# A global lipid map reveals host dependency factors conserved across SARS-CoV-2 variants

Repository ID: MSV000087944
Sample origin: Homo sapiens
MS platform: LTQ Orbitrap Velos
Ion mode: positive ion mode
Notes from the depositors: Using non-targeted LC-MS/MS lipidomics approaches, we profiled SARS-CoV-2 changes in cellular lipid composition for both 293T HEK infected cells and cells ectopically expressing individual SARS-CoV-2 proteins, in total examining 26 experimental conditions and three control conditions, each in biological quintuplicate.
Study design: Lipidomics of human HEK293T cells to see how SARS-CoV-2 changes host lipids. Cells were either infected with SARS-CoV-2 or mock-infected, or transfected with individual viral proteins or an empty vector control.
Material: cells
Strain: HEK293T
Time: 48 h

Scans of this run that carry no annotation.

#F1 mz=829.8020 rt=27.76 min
weak | 812.843
strong | 523.811, 570.453, 571.195

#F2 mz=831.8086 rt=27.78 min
weak | 95.086, 109.102, 225.223, 226.226, 272.298, 273.302, 523.475
strong | 524.478, 525.482, 570.551, 571.554, 572.557

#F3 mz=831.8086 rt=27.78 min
weak | 523.533, 813.893, 814.851
strong | 524.549, 525.572, 570.658, 571.635, 572.624

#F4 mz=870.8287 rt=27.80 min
strong | 211.155, 247.256, 322.153, 541.545, 592.735, 772.722, 785.460, 788.779, 794.858, 800.938, 825.778, 851.784, 852.820, 853.727

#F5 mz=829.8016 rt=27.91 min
weak | 546.585, 550.591, 569.778, 571.578, 573.561, 574.571, 600.682, 812.753
strong | 523.571, 570.664, 572.586

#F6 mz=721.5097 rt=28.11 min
strong | 184.033, 351.289, 352.253, 364.345, 397.350, 435.402, 597.722, 639.437, 661.660, 663.510, 693.475, 702.952, 703.831, 713.023

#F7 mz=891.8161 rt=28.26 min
weak | 268.301, 338.307
strong | 341.354, 605.601

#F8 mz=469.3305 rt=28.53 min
weak | 170.996, 281.263, 287.280, 327.352, 343.342, 352.408, 387.235, 409.491, 411.174
strong | 329.207, 451.424, 452.393

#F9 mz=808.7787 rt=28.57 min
weak | 509.402, 549.587, 563.679, 582.526, 610.534, 748.586
strong | 535.527, 537.564, 625.618, 749.540, 750.638, 790.844, 791.738, 808.785

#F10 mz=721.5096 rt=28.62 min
strong | 184.066, 301.335, 397.352, 443.278, 455.298, 575.422, 595.494, 636.414, 639.214, 661.561, 663.381, 693.714, 702.708, 703.598

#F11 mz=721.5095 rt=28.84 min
strong | 184.088, 185.122, 364.370, 366.263, 397.250, 554.578, 636.214, 661.775, 663.620, 685.714, 687.653, 688.545, 702.987, 703.792

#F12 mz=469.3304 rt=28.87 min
weak | 170.948, 315.302, 327.178, 381.262, 409.374, 411.416, 434.449, 450.280, 451.387, 452.278
strong | 329.240, 387.175

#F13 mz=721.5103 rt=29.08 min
strong | 184.069, 364.362, 365.344, 383.026, 397.372, 492.484, 597.734, 638.561, 639.461, 653.186, 661.512, 687.615, 703.168, 703.942

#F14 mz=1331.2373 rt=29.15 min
weak | 998.888, 1019.061, 1214.603
strong | 684.569, 1029.788, 1135.273, 1198.844, 1224.985, 1245.876, 1285.024, 1287.407, 1291.302, 1312.948, 1313.648

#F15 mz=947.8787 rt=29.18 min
weak | 589.646, 592.621, 607.550, 620.462, 632.775, 648.739, 660.765, 889.897, 911.887, 921.071, 930.885
strong | 887.812, 929.802, 947.867

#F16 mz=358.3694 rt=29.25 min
weak | 107.127, 246.181, 297.933, 341.392
strong | 339.385, 340.414, 358.367

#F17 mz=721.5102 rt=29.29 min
strong | 184.140, 251.280, 364.358, 366.448, 397.481, 415.275, 636.394, 639.514, 661.234, 661.904, 663.524, 687.554, 702.871, 703.644

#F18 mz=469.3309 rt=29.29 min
weak | 337.346, 387.172, 424.161, 438.785, 451.525, 452.399
strong | 329.234, 409.413, 411.173

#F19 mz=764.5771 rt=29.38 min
weak | 247.216, 470.809, 648.682, 655.381, 704.321, 705.627, 730.999
strong | 604.394, 623.581, 663.451, 682.466, 745.562, 746.710, 747.762

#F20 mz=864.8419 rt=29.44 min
weak | 578.665, 590.905, 593.783, 597.758, 780.600, 805.746
strong | 565.629, 577.660, 591.684, 777.900, 782.636, 804.414, 847.967, 864.851

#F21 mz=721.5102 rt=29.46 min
strong | 184.076, 338.364, 364.430, 397.344, 475.516, 571.067, 597.665, 639.111, 661.322, 663.352, 664.458, 702.722, 703.766, 704.633

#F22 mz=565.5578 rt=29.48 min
strong | 113.144, 127.120, 141.096, 155.160, 169.147, 183.146, 197.197, 239.301, 253.202, 281.223, 291.336, 297.308, 309.381, 325.344

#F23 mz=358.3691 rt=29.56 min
weak | 88.106, 112.978, 145.056, 185.876, 204.174, 216.266, 272.880, 285.352, 296.896, 300.299, 314.364, 326.203
strong | 106.134, 358.364

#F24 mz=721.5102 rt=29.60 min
strong | 184.121, 581.389, 597.615, 603.627, 633.601, 636.778, 639.708, 658.837, 661.530, 663.908, 675.575, 677.577, 702.851, 703.842

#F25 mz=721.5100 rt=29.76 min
strong | 183.946, 397.399, 571.198, 581.560, 605.448, 636.407, 639.068, 653.127, 661.471, 662.551, 663.468, 691.016, 702.732, 703.643

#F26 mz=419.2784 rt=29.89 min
strong | 149.070, 255.038, 269.121, 275.137, 301.203, 336.378, 337.293, 345.339, 351.190, 359.318, 361.186, 383.386, 400.346, 401.388

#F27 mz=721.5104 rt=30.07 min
strong | 184.036, 185.058, 364.417, 366.426, 397.343, 581.354, 597.532, 636.595, 639.330, 653.093, 661.413, 663.532, 702.842, 703.772

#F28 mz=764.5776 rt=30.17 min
weak | 462.913, 537.505, 595.667, 624.581, 663.468, 679.256, 682.207, 696.171, 704.752, 721.796, 747.821
strong | 706.640, 745.641, 746.741

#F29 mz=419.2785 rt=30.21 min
weak | 127.069, 303.312, 336.416, 375.351
strong | 149.082, 255.001, 269.128, 275.140, 293.011, 337.401, 359.198, 361.209, 363.220, 401.418

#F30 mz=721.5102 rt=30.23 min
strong | 184.129, 364.400, 366.447, 397.334, 580.031, 597.601, 605.213, 636.343, 653.369, 661.304, 663.437, 685.109, 702.783, 703.746

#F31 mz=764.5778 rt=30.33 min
weak | 505.450, 615.257, 662.982, 663.585, 696.305
strong | 623.701, 679.462, 682.216, 683.455, 697.346, 704.499, 745.931, 746.673, 747.759

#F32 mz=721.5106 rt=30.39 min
strong | 183.969, 338.329, 364.378, 397.246, 443.379, 581.418, 636.427, 639.268, 653.664, 661.617, 663.410, 687.528, 702.638, 703.674

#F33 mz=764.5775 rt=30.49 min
weak | 507.342, 614.120, 663.680, 679.951, 682.218, 696.601, 705.539, 721.583
strong | 695.589, 703.697, 704.633, 706.491, 745.880, 746.626

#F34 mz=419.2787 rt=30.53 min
weak | 149.040, 261.236, 293.223, 303.052, 333.787, 336.364, 361.356
strong | 255.062, 269.065, 275.189, 337.179, 359.323, 400.328, 401.487

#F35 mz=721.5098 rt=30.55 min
strong | 184.056, 397.389, 437.384, 581.036, 594.860, 597.492, 605.776, 636.263, 639.332, 661.543, 663.433, 685.690, 703.181, 703.994

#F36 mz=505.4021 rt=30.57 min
strong | 252.903, 283.129, 339.194, 379.414, 423.266, 437.164, 445.225, 446.157, 447.252, 448.392, 452.899, 469.506, 487.507, 488.499

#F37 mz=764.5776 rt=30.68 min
weak | 407.485, 705.546
strong | 512.312, 624.273, 679.190, 682.496, 696.129, 704.380, 706.597, 720.642, 733.668, 745.671, 746.637, 747.429

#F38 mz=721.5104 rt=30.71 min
strong | 184.121, 364.323, 365.393, 397.393, 413.885, 581.247, 589.700, 636.841, 639.217, 653.099, 661.625, 663.442, 702.640, 703.706

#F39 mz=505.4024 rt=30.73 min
strong | 226.113, 364.918, 369.085, 419.898, 423.185, 429.984, 436.461, 437.208, 445.287, 447.196, 463.318, 486.810, 487.462, 488.588

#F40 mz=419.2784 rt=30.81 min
weak | 113.114, 148.998, 161.093, 293.226, 301.273, 350.924, 358.873, 361.261, 401.333
strong | 127.082, 254.968, 268.925, 275.064, 336.724

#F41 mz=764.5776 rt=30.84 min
weak | 623.933, 679.347, 682.045, 706.506, 747.499
strong | 595.627, 623.316, 663.393, 664.463, 682.769, 696.904, 704.336, 745.619, 746.654

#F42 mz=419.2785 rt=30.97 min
weak | 127.150, 149.072, 275.142, 287.178, 301.290, 331.320, 351.134, 359.306, 361.175, 363.310
strong | 254.961, 269.013, 336.986, 401.307

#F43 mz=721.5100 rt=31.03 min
strong | 184.126, 366.289, 397.487, 557.371, 571.387, 593.285, 597.571, 636.345, 639.094, 653.335, 661.226, 663.586, 702.915, 703.961

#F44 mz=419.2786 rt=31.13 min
weak | 148.982, 275.236, 293.298, 337.210, 351.069, 358.970, 361.225, 363.437, 375.457, 383.360, 400.469, 401.463
strong | 254.991, 269.041

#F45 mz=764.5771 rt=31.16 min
strong | 618.630, 635.622, 645.511, 674.129, 677.999, 679.517, 681.230, 682.526, 704.515, 705.373, 706.684, 745.780, 746.715, 747.576

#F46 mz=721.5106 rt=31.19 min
strong | 184.043, 397.322, 571.334, 575.523, 579.091, 581.541, 638.387, 639.205, 647.424, 661.493, 662.781, 663.510, 703.568, 704.389

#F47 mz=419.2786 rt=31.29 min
weak | 127.087, 149.021, 269.766, 275.213, 293.221, 351.138, 359.347, 361.311, 400.440, 402.339
strong | 254.965, 268.943, 337.010, 401.425

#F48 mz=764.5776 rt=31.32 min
weak | 497.515, 614.969, 696.278, 735.101
strong | 663.551, 679.855, 682.148, 683.210, 694.947, 697.087, 705.498, 745.883, 746.720, 747.725

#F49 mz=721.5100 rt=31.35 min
strong | 365.423, 366.440, 439.294, 597.634, 619.671, 623.514, 636.504, 638.242, 639.384, 652.892, 661.468, 663.508, 702.505, 703.622

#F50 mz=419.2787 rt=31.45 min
weak | 127.147, 149.023, 187.076, 275.058, 285.162, 293.173, 301.328, 337.197, 351.174, 359.220, 400.433, 401.423
strong | 254.981, 269.034

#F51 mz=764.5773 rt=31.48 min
weak | 567.550, 584.542, 614.132, 674.661, 679.381, 728.352
strong | 623.639, 682.734, 696.284, 704.430, 705.529, 706.437, 745.823, 746.741

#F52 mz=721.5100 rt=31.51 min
strong | 184.035, 364.440, 513.078, 557.346, 581.297, 594.899, 597.491, 638.662, 639.294, 653.318, 661.472, 663.077, 687.839, 703.503

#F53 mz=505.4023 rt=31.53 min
strong | 341.194, 355.136, 371.186, 387.264, 423.174, 437.225, 445.409, 447.314, 448.528, 463.541, 467.170, 486.710, 487.557, 488.337

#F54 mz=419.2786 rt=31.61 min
weak | 149.030, 167.122, 275.191, 293.216, 301.197, 345.264, 351.072, 359.141, 361.230, 401.376, 402.434
strong | 254.954, 269.004, 336.817

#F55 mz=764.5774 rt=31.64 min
weak | 307.175, 527.534, 600.531, 607.335, 623.695, 624.570, 663.515, 708.671, 747.499
strong | 682.074, 683.063, 696.743, 745.579, 746.661

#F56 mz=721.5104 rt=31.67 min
strong | 184.112, 397.319, 437.291, 493.365, 571.134, 581.210, 605.461, 637.708, 639.211, 653.142, 661.588, 663.453, 702.768, 704.690

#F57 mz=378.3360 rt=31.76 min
strong | 223.096, 278.267, 280.191, 289.139, 295.962, 308.258, 318.169, 334.369, 348.079, 349.207, 359.656, 360.404, 361.401, 368.934

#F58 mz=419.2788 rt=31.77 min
weak | 267.940, 275.135, 293.144, 301.274, 303.338, 350.989, 359.279, 361.281, 363.398, 387.330
strong | 254.957, 269.033, 337.128, 401.408

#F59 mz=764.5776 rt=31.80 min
weak | 639.114, 673.694, 680.269, 683.495, 704.743, 707.848
strong | 405.722, 679.015, 682.401, 700.677, 706.653, 745.780, 746.727, 747.683

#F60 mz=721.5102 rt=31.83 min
strong | 184.035, 357.185, 397.362, 437.256, 581.663, 595.507, 597.542, 603.635, 639.191, 652.960, 661.209, 663.490, 702.853, 703.724
